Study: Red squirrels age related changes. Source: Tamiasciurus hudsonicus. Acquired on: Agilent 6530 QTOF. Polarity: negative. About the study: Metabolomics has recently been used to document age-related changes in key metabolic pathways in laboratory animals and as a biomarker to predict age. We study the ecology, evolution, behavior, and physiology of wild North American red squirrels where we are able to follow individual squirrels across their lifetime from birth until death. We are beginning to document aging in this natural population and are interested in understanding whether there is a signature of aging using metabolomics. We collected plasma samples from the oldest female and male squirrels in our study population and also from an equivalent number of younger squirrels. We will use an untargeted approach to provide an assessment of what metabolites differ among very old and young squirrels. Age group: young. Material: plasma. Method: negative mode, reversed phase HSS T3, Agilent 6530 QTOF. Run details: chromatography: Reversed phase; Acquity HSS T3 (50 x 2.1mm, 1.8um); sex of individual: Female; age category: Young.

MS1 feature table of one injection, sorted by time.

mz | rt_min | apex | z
642.430 | 23.72 | 2.0e3 | 1
687.277 | 23.72 | 1.2e3 | -
848.521 | 23.73 | 2.0e3 | 1
132.938 | 23.73 | 1.8e3 | -
830.561 | 23.73 | 1.7e3 | -
338.906 | 23.73 | 1.5e3 | -
184.899 | 23.73 | 1.5e3 | -
337.312 | 23.74 | 3.3e3 | 1
510.268 | 23.74 | 1.6e3 | -
840.544 | 23.75 | 2.3e3 | -
557.458 | 23.75 | 1.8e3 | 1
834.531 | 23.75 | 1.4e3 | -
165.897 | 23.75 | 1.3e3 | -
772.561 | 23.76 | 7.7e3 | 1
764.537 | 23.76 | 3.7e3 | -
881.527 | 23.76 | 3.4e3 | 1
718.504 | 23.76 | 2.4e3 | -
803.514 | 23.76 | 2.4e3 | -
726.551 | 23.76 | 1.7e3 | 1
842.558 | 23.76 | 1.4e3 | 1
456.218 | 23.76 | 1.2e3 | -
871.506 | 23.77 | 1.5e3 | -
621.296 | 23.77 | 1.3e3 | -
509.344 | 23.78 | 2.5e3 | -
194.925 | 23.78 | 2.1e3 | -
906.615 | 23.78 | 2.0e3 | 1
949.515 | 23.78 | 1.6e3 | 1
655.387 | 23.78 | 1.5e3 | 1
316.925 | 23.78 | 1.2e3 | -
481.331 | 23.78 | 2.2e3 | -
748.554 | 23.78 | 1.4e3 | -
896.584 | 23.78 | 1.3e3 | 1
755.547 | 23.80 | 5.1e3 | 1
192.928 | 23.80 | 4.3e3 | -
957.970 | 23.80 | 2.3e3 | -
376.925 | 23.80 | 2.0e3 | -
901.547 | 23.80 | 1.9e3 | 1
163.930 | 23.80 | 1.8e3 | -
808.528 | 23.80 | 1.7e3 | 1
219.953 | 23.80 | 1.4e3 | -
782.687 | 23.80 | 1.3e3 | 1
969.531 | 23.80 | 1.2e3 | 1
215.957 | 23.80 | 1.2e3 | -
833.551 | 23.81 | 5.3e3 | 1
620.293 | 23.81 | 3.9e3 | -
348.948 | 23.81 | 3.0e3 | -
823.536 | 23.81 | 1.6e3 | -
621.437 | 23.81 | 1.2e3 | 1
760.558 | 23.82 | 6.8e3 | 1
750.530 | 23.82 | 6.7e3 | 1
148.930 | 23.82 | 2.1e3 | -
775.564 | 23.82 | 1.6e3 | -
714.553 | 23.82 | 1.6e3 | 1
846.519 | 23.82 | 1.2e3 | -
363.947 | 23.83 | 1.6e3 | -
721.551 | 23.83 | 1.5e3 | 1
792.525 | 23.85 | 1.4e3 | -
822.532 | 23.86 | 2.5e3 | -
927.487 | 23.86 | 1.2e3 | 1
763.561 | 23.87 | 6.9e3 | 1
869.528 | 23.87 | 4.3e3 | 1
791.510 | 23.87 | 3.9e3 | 1
859.506 | 23.87 | 2.3e3 | 1
937.513 | 23.87 | 2.2e3 | 1
863.539 | 23.87 | 2.0e3 | -
831.552 | 23.87 | 1.5e3 | 1
931.502 | 23.87 | 1.5e3 | 1
806.557 | 23.87 | 1.3e3 | -
819.513 | 23.87 | 1.3e3 | -
999.483 | 23.87 | 1.2e3 | -
363.327 | 23.88 | 1.2e3 | -
153.868 | 23.88 | 1.4e3 | -
446.376 | 23.90 | 3.5e3 | 1
102.950 | 23.90 | 2.3e3 | -
132.939 | 23.90 | 2.2e3 | -
121.905 | 23.90 | 1.8e3 | -
293.179 | 23.91 | 6.3e3 | 1
119.908 | 23.91 | 5.2e3 | -
101.936 | 23.91 | 4.4e3 | -
477.304 | 23.91 | 2.8e3 | 1
110.976 | 23.91 | 2.1e3 | -
606.487 | 23.91 | 1.7e3 | 1
131.046 | 23.91 | 1.5e3 | -
616.517 | 23.91 | 1.4e3 | 1
798.530 | 23.92 | 4.7e3 | 1
576.473 | 23.92 | 1.8e3 | 1
115.955 | 23.92 | 1.4e3 | -
866.522 | 23.92 | 1.3e3 | 1
118.925 | 23.92 | 1.3e3 | -
384.934 | 23.92 | 1.3e3 | -
134.865 | 23.93 | 2.7e3 | -
165.896 | 23.93 | 2.4e3 | -
180.972 | 23.93 | 2.1e3 | -
351.186 | 23.93 | 1.9e3 | -
102.946 | 23.93 | 1.9e3 | -
378.921 | 23.93 | 1.4e3 | -
960.514 | 23.93 | 1.3e3 | 1
163.898 | 23.93 | 6.5e3 | -
248.961 | 23.93 | 5.2e3 | -
162.839 | 23.93 | 4.3e3 | -
